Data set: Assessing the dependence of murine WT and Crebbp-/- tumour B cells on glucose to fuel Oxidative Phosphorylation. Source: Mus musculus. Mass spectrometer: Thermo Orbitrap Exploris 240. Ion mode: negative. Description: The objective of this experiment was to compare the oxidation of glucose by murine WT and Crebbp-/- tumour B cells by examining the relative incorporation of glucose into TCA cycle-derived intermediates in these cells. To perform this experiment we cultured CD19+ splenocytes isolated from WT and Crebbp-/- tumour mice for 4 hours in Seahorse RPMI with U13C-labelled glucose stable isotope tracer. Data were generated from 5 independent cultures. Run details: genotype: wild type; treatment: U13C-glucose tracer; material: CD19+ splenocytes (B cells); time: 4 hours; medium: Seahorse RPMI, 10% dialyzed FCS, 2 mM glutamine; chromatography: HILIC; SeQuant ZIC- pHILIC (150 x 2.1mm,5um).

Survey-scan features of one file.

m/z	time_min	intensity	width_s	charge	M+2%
174.077	6.33	3.7e4	36	-	-
179.989	6.33	3.7e4	12	-	-
204.825	6.33	3.5e4	6	-	-
217.066	6.33	3.4e4	119	-	-
359.951	6.33	3.3e4	13	-	-
406.902	6.35	1.7e5	14	1	17
439.876	6.35	8.3e4	14	-	-
118.051	6.35	8.2e4	18	-	-
236.928	6.35	7.7e4	26	-	-
396.865	6.35	6.9e4	12	-	-
433.896	6.35	6.4e4	14	-	-
200.932	6.35	4.8e4	18	-	-
458.883	6.35	4.4e4	9	-	-
96.922	6.36	1.7e5	18	-	-
440.872	6.36	1.5e5	13	1	26
132.946	6.36	1.2e5	25	-	-
277.931	6.36	1.1e5	21	-	-
250.050	6.36	1.0e5	30	-	-
379.909	6.36	8.7e4	12	-	-
242.961	6.36	5.3e4	25	-	-
178.054	6.38	7.8e4	32	-	-
78.959	6.38	7.7e4	24	-	-
358.912	6.38	4.9e4	24	-	-
357.915	6.38	4.5e4	17	-	-
174.009	6.38	3.5e4	9	-	-
484.879	6.38	3.5e4	9	-	-
221.053	6.39	7.6e4	16	-	-
158.040	6.39	6.6e4	10	-	-
110.899	6.39	4.7e4	24	-	-
302.928	6.39	4.4e4	23	-	-
184.109	6.39	3.5e4	19	-	-
301.932	6.39	3.4e4	14	-	-
180.067	6.41	2.0e5	9	-	-
234.931	6.41	1.8e5	26	-	-
224.040	6.41	1.3e5	8	-	-
138.033	6.41	5.6e4	14	-	-
156.043	6.42	1.6e5	10	-	-
215.033	6.42	9.3e4	20	-	-
108.902	6.42	5.8e4	26	-	-
142.973	6.45	3.0e5	18	-	-
